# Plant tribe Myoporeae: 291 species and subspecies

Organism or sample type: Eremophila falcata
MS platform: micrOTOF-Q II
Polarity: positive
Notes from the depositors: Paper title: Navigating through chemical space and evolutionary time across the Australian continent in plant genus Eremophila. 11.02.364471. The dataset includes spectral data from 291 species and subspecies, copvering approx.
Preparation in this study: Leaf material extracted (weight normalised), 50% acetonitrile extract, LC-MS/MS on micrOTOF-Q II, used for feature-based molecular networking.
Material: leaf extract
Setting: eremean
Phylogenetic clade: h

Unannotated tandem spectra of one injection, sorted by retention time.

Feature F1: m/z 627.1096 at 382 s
163.0374 999
303.0520 824
317.0641 180
325.0919 130
304.0626 117
164.0463 107
309.1219 75
85.0288 63
318.0732 63
177.0563 61
326.0932 59
147.0515 55
479.2578 50
253.0861 48
327.1012 45
303.1576 44

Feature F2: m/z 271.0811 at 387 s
103.0540 999
121.0643 995
93.0693 817
105.0346 434
77.0386 420
91.0543 271
79.0540 210
149.0614 141
94.0732 109
104.0592 82
95.0480 57
122.0717 57
131.0534 57
92.0607 50
201.1570 48
80.0564 45
80.0891 41
91.0865 40
237.1223 39
123.0429 36
123.1255 36
123.0720 35

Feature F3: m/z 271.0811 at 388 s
121.0651 999
103.0549 987
93.0701 732
91.0539 448
105.0341 308
77.0375 276
104.0562 141
149.0601 121
79.0548 110
131.0473 99
122.0674 83
95.0512 52
94.0753 48
78.0421 41
92.0592 37
106.0373 30
133.1060 22

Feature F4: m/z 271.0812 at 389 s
103.0541 999
93.0702 905
121.0654 805
91.0551 426
77.0387 391
105.0341 380
79.0540 221
149.0609 113
122.0707 86
104.0561 84
94.0727 71
131.0509 57
95.0485 55
106.0363 30
92.0563 29
123.0429 23
132.0536 22
121.1210 22
81.0329 22

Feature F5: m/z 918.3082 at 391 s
271.0969 999
468.1898 505
433.1508 300
253.0849 253
149.0602 186
469.1887 118
272.1016 116
434.1503 106
415.1435 63
131.0508 31
254.0873 26
150.0753 26
271.2247 20

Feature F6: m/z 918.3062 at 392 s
271.0965 999
468.1880 512
433.1493 423
253.0869 273
469.1852 185
272.0981 174
149.0599 146
434.1550 132
415.1418 77
254.0878 48
131.0526 39
121.0649 25
150.0679 22
273.0995 22
433.3024 20

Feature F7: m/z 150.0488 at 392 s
77.0384 999
91.0551 609
103.0546 230
105.0447 138
78.0446 113
93.0706 93
95.0490 65
92.0568 61
65.0401 45
104.0559 44
79.0526 40
81.0342 32
121.0614 29
106.0471 23

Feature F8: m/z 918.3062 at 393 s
271.0985 999
468.1893 619
433.1472 563
253.0862 277
469.1907 169
149.0600 164
434.1557 136
272.1020 111
415.1384 99
254.0885 67
435.1740 26
131.0501 25
416.1450 23

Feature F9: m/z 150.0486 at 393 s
77.0386 999
91.0539 706
95.0482 170
78.0443 164
103.0543 162
105.0464 154
79.0530 120
93.0703 107
65.0380 52
92.0623 50
106.0444 47
53.0390 40
81.0336 28
95.1131 24
131.0455 23
121.0703 22
66.0421 22

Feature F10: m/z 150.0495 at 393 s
77.0382 999
91.0550 579
103.0547 175
93.0705 159
105.0446 96
78.0446 83
65.0386 61
95.0506 61
92.0549 36
81.0347 34
79.0541 31
131.0470 31
104.0563 28
53.0432 27
121.0671 27
93.1001 24
96.0528 24
106.0475 21

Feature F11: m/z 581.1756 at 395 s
131.0490 999
149.0591 323
253.0856 231
293.1049 166
173.0456 120
132.0532 85
121.0653 60
127.0399 44
105.0321 43
254.0925 42
311.1170 38
191.0568 32
251.1089 27
312.1083 27
150.0625 22
145.0574 21
294.1071 21
93.0695 21
211.0746 21

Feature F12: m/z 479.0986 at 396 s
317.0663 999
85.0276 145
318.0731 113
127.0419 86
145.0514 78
69.0334 47
115.0356 44
183.1222 41
319.0895 40

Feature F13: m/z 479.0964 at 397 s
317.0644 999
318.0709 222
85.0283 157
127.0371 66
145.0575 44
177.0500 36
109.0304 34
97.0294 26
69.0329 25
353.1383 25
319.0806 24
73.0314 23
239.1255 21
146.0856 21

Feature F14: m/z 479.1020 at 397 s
317.0655 999
318.0678 149
85.0266 110
145.0490 75
127.0385 52
319.0778 36
91.0371 23
97.0299 23
131.0473 22

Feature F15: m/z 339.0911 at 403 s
177.0559 999
145.0295 247
178.0598 120
97.0266 73
117.0313 58
71.0587 49
178.0968 47
85.0263 41
271.2085 40
191.0667 39

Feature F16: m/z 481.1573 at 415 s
105.0328 999
267.0884 527
197.0841 456
249.0790 428
179.0747 297
177.0535 238
127.0425 223
123.0473 183
142.0861 181
178.0704 153
97.0294 149
109.0278 121
268.0862 113
145.0476 102
85.0268 100
124.0800 92
215.0857 90
137.0586 84
198.0908 79
250.0738 79
81.0445 69
151.0733 67

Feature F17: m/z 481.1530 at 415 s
105.0342 999
249.0731 715
267.0853 550
179.0711 394
197.0817 324
123.0426 182
127.0422 175
215.0898 149
250.0813 124
177.0545 107
97.0280 97
124.0764 96
109.0242 86
145.0494 82
268.0840 78
142.0844 76
106.0354 75
85.0268 60
151.0782 58
198.0834 57
109.0606 56
99.0431 47

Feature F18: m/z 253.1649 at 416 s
131.0496 999
159.1161 213
161.0982 149
105.0691 143
119.0853 137
81.0694 136
132.0498 117
107.0833 114
133.1085 106
135.0768 106
139.1097 104
93.0707 103
135.1161 96
163.1121 89
83.0482 88
175.1495 82
121.0637 78
109.0663 76
147.1171 74
161.1317 68
97.0657 67
175.1169 64

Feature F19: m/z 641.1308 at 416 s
303.0484 999
177.0545 276
304.0549 185
305.0583 34
178.0569 29
339.1073 26
317.0644 23
321.0910 22
321.1664 20

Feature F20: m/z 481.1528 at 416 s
105.0333 999
267.0859 614
249.0755 604
197.0805 507
179.0721 352
123.0437 245
127.0385 240
250.0795 129
145.0513 126
177.0566 125
85.0281 123
109.0291 119
215.0915 103
97.0270 91
142.0874 73
268.0972 72
151.0744 67
106.0399 61
124.0745 58
109.0658 50
99.0453 47
81.0685 43

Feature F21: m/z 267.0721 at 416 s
105.0335 999
77.0397 119
81.0376 113
106.0411 112
69.0311 85
85.0327 71
137.1082 62
97.0272 59
123.0449 58
79.0501 56
129.0958 53
71.0445 46
185.0874 42
107.0825 41
125.0542 41
203.1426 37
202.1384 36
215.1150 36

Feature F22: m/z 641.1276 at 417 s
303.0505 999
177.0551 230
304.0536 167
339.1040 48
305.0557 35
303.1702 23
317.0632 22
163.0399 21

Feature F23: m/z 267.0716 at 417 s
105.0342 999
77.0393 150
81.0355 142
106.0390 137
79.0551 109
123.0480 109
85.0287 108
69.0337 94
119.0849 87
171.1157 53
124.0469 40
161.1259 40
198.9544 40
109.0600 38
207.0660 36
99.0842 34
97.0280 33
185.1299 33
151.1552 32

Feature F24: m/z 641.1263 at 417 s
303.0492 999
177.0556 237
304.0544 183
321.0984 40
339.0994 39
317.0667 36
305.0446 35

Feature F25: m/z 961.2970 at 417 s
267.0879 999
463.1599 833
481.1732 388
464.1643 213
249.0801 182
268.0894 152
482.1721 138
197.0794 137
445.1547 105
285.0977 88
446.1465 64
215.0925 63
231.0629 59
533.1580 48
179.0647 39
641.2330 38
250.0799 36
393.1591 35
659.2290 34
483.1746 31
127.0421 26
105.0333 26

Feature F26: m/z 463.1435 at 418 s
105.0336 999
197.0816 699
249.0734 341
267.0829 273
179.0755 189
123.0436 169
109.0276 127
127.0388 126
301.0783 110
198.0850 98
85.0286 86
151.0767 80
97.0270 68
106.0365 66
250.0771 64
145.0467 51
161.0598 51
123.0707 49
250.1387 46
79.0553 38
93.0715 37
81.0732 36

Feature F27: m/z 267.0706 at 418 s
105.0332 999
77.0365 151
69.0314 114
81.0339 103
123.0435 95
79.0558 88
106.0388 75
85.0287 71
95.0862 59
97.0268 42
97.0627 42
205.1528 42
99.0420 41
85.0911 36
215.1331 36
121.0671 35
127.0396 35
125.0510 34

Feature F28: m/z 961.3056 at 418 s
267.0865 999
463.1590 753
481.1707 396
249.0734 237
268.0886 205
464.1647 195
445.1520 171
197.0807 136
482.1774 127
446.1522 68
659.2276 67
375.1406 57
231.0700 56
215.0883 53
285.0970 45
250.0786 37
179.0672 36
105.0332 33
465.1733 28
660.2393 27
195.0701 26
533.1667 26

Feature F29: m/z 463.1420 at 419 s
105.0351 999
197.0817 639
249.0783 468
179.0711 283
267.0862 258
127.0401 230
123.0448 211
97.0313 120
85.0304 102
198.0826 101
109.0322 93
145.0520 63
301.0772 58
268.0845 54
151.0758 52
106.0363 51
109.0680 50
199.0856 50
133.0632 49
250.0836 49
197.1588 46
81.0310 43

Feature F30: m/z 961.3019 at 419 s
267.0863 999
463.1615 635
481.1707 420
268.0884 200
464.1652 165
249.0786 155
197.0807 118
482.1729 117
445.1559 113
215.0910 71
231.0678 57
285.0903 50
641.2246 48
446.1662 44
659.2388 44
393.1532 38
465.1666 36
250.0795 27
105.0343 26
269.0872 26
198.0827 25
286.0923 23

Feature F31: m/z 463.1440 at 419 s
105.0339 999
197.0799 775
249.0763 326
267.0869 248
179.0712 215
123.0416 178
106.0401 130
127.0394 122
109.0277 120
97.0274 105
145.0500 84
301.0733 73
151.0768 70
85.0286 64
250.0828 62
198.0841 58
81.0685 50
161.0615 40
109.0615 37
207.0671 35
268.1051 34
133.0648 34

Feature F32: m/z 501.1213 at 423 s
177.0570 999
178.0522 164
321.0959 123
105.0355 89
267.0901 86
373.3195 70
106.0351 69
145.0369 61
251.0836 61
163.0436 51
87.0611 49
119.1064 48
322.1876 48
179.0688 47

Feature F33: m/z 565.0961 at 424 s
317.0654 999
318.0682 258
145.0489 144
127.0392 144
159.0261 132
105.0176 109
109.0311 81
85.0289 78
319.0711 63
81.0313 53
177.0464 42
128.0430 35
97.0284 33
213.0466 32
231.0539 23
203.1936 23
217.0368 23
87.0072 22

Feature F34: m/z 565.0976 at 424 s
317.0652 999
318.0698 220
127.0384 170
85.0285 75
109.0303 68
145.0503 64
177.0551 43
159.0253 40
105.0189 38
147.0301 36
97.0316 33
81.0323 30
73.0256 28
87.0096 27
319.0787 26
160.0221 21

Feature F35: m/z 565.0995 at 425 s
317.0663 999
318.0678 262
127.0372 123
145.0502 99
109.0288 81
105.0192 71
85.0280 61
231.0550 49
159.0307 45
177.0509 40
319.0664 35
81.0335 34
99.0451 32
97.0316 28
87.0083 23
128.0424 23

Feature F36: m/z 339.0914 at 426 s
177.0546 999
145.0298 193
85.0275 166
178.0604 117
81.0308 106
69.0302 82
93.0681 81
99.0443 73
137.0584 68
194.0529 61
117.0331 58
89.0386 55
109.0247 53

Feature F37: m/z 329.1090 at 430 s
121.0645 999
167.0719 829
149.0596 773
93.0693 481
85.0271 182
81.0691 94
97.0665 88
77.0386 80
168.0798 80
150.0604 79
235.1019 75
122.0684 73
123.0839 69
107.0486 63
91.0509 62
81.0365 55
95.0884 55
179.0696 55
167.1336 53
69.0321 46

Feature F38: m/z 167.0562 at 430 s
77.0393 999
91.0545 832
93.0705 691
121.0648 211
105.0443 162
81.0305 151
95.0497 150
78.0420 137
67.0543 95
79.0569 92
103.0525 83
92.0611 65
53.0391 65
131.0480 60
65.0537 42
83.0517 42
95.0132 42
94.0732 41
124.0613 38
123.0854 38
120.0599 37
97.0682 36

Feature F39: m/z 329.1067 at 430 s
167.0706 999
121.0646 608
93.0701 443
149.0589 433
85.0283 87
69.0341 85
122.0680 80
81.0306 75
77.0392 67
168.0732 64
94.0703 39
109.0337 39
81.0718 30
124.0890 30
105.0721 29
107.0479 27
99.0455 26
150.0662 25
95.0777 23

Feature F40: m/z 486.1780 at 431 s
167.0711 999
149.0588 210
168.0722 144
121.0623 64
139.0714 24
95.0498 23
150.0575 23
91.0546 20

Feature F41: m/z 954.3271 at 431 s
329.1234 999
167.0712 681
486.1960 270
330.1257 164
271.0924 65
487.2047 64
149.0576 53
168.0743 39
469.1738 34
331.1295 27
730.6964 23

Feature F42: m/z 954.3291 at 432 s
329.1223 999
167.0704 609
486.1978 263
330.1305 170
487.2020 57
271.0949 53
168.0764 47
149.0604 33
331.1260 31
331.1811 21

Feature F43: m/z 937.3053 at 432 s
167.0714 999
329.1237 775
149.0591 230
168.0720 97
330.1298 74
311.1138 67
271.1007 66
491.1872 30
325.1065 28
150.0627 27
600.2000 24
272.0986 22
311.1607 22
470.2046 21
486.1971 21

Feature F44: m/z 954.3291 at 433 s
329.1237 999
167.0698 653
486.1967 333
330.1264 154
487.1987 65
271.0982 62
149.0598 53
168.0738 36
469.1757 24
488.1940 22

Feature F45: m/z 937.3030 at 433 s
167.0709 999
329.1231 704
149.0592 232
330.1261 123
271.0981 123
168.0738 101
491.1758 52
311.1099 49
617.2293 23

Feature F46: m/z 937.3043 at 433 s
167.0707 999
329.1235 710
149.0601 160
271.0969 134
330.1240 99
168.0761 82
491.1732 52
311.1131 47
331.1288 34
150.0692 24
477.1800 22

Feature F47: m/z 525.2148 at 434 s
177.0543 999
121.1003 751
149.0948 316
311.1501 302
179.0701 278
197.0837 263
167.1097 247
107.0883 207
169.1216 195
93.0689 154
175.0415 136
195.0605 122
331.1821 118
123.1228 116
293.1500 105
150.1056 103
145.0439 95
165.1259 91
81.0712 89
178.0683 82
127.0342 76
489.2272 73

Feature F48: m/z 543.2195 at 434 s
177.0542 999
169.1225 910
121.1026 898
149.0960 593
311.1466 566
179.0708 500
167.1065 392
123.1160 330
197.0811 309
93.0711 227
331.1727 206
489.2115 197
122.1018 187
293.1385 183
345.1658 161
178.0622 160
151.1097 157
107.0868 151
327.1629 150
149.0583 148
507.2177 139
195.1081 133

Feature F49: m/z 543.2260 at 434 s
177.0543 999
121.1024 787
169.1214 682
311.1468 453
123.1157 407
149.0980 399
167.1061 346
179.0707 346
197.0812 287
331.1814 279
293.1403 199
489.2131 194
167.0694 176
93.0704 164
327.1570 162
507.2216 151
81.0700 150
175.0394 147
312.1531 145
159.0471 138
195.0660 126
151.1217 120

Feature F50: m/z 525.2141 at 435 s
177.0551 999
121.1012 291
149.0968 249
169.1230 246
293.1377 148
179.0711 128
197.0762 125
311.1505 118
195.0756 106
339.1014 98
107.0833 80
123.1212 79
331.1769 78
167.1127 76
159.0450 76
93.0701 65
95.0890 57
313.1633 56
175.0379 52
317.2186 49
161.1203 47
178.0551 47

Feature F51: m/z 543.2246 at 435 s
169.1211 999
177.0536 840
121.1025 748
123.1189 461
149.0956 460
179.0680 406
167.1049 403
311.1494 329
331.1758 242
151.1084 233
93.0694 226
175.0371 174
197.0806 166
81.0667 145
195.0649 134
178.0618 126
507.2202 120
149.0588 114
471.1911 107
313.1636 105
332.1735 105
345.1685 103

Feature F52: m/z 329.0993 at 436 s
167.0700 999
121.0643 783
149.0601 705
93.0698 564
85.0279 134
168.0717 107
91.0525 102
150.0663 78
127.0393 73
69.0342 70
77.0367 51
122.0708 49
95.0887 42
94.0728 40
79.0535 38
81.0318 34
139.0723 32
71.0467 30
111.0779 29
109.0265 24
99.0442 23
151.0724 23

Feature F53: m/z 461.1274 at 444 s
121.0649 999
149.0599 701
103.0542 516
105.0353 485
109.0284 136
163.0418 109
127.0429 104
79.0561 103
85.0287 101
93.0744 97
122.0680 82
150.0617 80
131.0557 76
104.0624 62
253.0966 61
110.0303 60
91.0557 59
89.0240 56
377.1133 54

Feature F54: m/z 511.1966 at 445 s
177.0557 999
163.0391 263
339.1086 176
195.0661 105
315.2059 64
164.0435 58
229.1841 56
178.0578 49
156.1167 45
178.0975 42
321.0945 41
341.0993 40
145.0244 37
203.1762 37
349.1655 35
340.1287 34
185.1219 33

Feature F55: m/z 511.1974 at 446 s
177.0547 999
163.0385 459
164.0383 111
321.0968 109
178.0589 102
195.0685 100
339.1092 95
145.0335 58
181.0447 58
137.0929 53
275.1122 43
207.0670 41
361.2428 40
395.1810 39

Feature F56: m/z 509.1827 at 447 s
163.0389 999
177.0537 581
164.0410 124
181.0446 118
325.1071 107
185.1178 94
339.1075 79
195.0640 58
326.0974 58
121.1012 52
131.0558 49
307.0927 45
340.1516 44
99.0563 39
119.0838 36
149.0588 33
178.0572 32

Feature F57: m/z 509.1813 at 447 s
163.0395 999
177.0556 435
185.1132 158
131.0529 117
325.0905 90
164.0403 82
325.1349 73
339.1012 56
307.0861 46
178.0616 42
203.0614 39
321.0846 38
173.1337 36
308.0779 29
177.1151 29
127.0387 27

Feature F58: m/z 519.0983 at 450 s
271.0595 999
272.0641 205
317.0643 163
177.0606 95
145.0460 68
337.1488 58
109.0318 45
317.1384 40
269.1759 39
85.0251 31
355.1522 28
171.0358 28
273.0745 27
501.1052 27
237.1925 27

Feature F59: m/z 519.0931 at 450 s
271.0624 999
272.0642 245
317.0669 205
177.0496 128
273.0831 70
97.0298 46
127.0425 45
355.1692 45
187.0577 44
204.1300 39
103.0490 31
195.0798 31

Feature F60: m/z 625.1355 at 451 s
287.0560 999
177.0541 293
288.0582 130
339.1086 49
289.1211 33
287.1832 30
260.1378 22
165.1204 22
283.1339 21
289.0582 21
